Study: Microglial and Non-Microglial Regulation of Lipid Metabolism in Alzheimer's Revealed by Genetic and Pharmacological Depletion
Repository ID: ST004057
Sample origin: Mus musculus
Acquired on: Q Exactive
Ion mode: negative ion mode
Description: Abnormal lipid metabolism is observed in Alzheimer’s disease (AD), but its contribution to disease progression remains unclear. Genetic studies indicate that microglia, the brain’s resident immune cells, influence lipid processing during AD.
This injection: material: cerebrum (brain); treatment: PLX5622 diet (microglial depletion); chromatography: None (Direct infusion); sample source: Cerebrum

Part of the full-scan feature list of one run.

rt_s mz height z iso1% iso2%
230 686.518 2.0e4 - - -
230 680.954 2.3e4 - - -
230 660.386 2.2e4 - - -
231 624.951 2.6e4 - - -
231 816.857 2.5e4 - - -
231 790.937 2.5e4 - - -
231 649.277 1.8e4 - - -
232 602.426 2.4e4 - - -
233 693.966 2.8e4 - - -
233 693.952 2.7e4 - - -
233 727.525 2.5e4 - - -
233 902.600 2.2e4 - - -
233 973.548 2.1e4 - - -
233 777.509 2.8e4 - - -
233 889.578 2.4e4 - - -
233 784.511 2.4e4 - - -
233 621.419 2.2e4 - - -
233 831.592 1.7e4 - - -
234 901.542 2.7e4 - - -
234 717.524 1.9e4 - - -
235 925.922 2.8e4 - - -
235 565.518 2.5e4 - - -
236 841.565 2.8e4 - - -
236 606.377 2.8e4 - - -
236 689.393 2.4e4 - - -
236 758.386 2.4e4 - - -
236 812.442 2.0e4 - - -
237 791.554 3.0e4 - - -
237 722.503 2.6e4 - - -
237 679.466 2.3e4 - - -
237 782.432 2.0e4 - - -
238 750.480 3.5e4 - - -
238 786.497 2.6e4 - - -
238 751.526 2.2e4 - - -
238 655.549 2.0e4 - - -
238 553.278 2.2e4 - - -
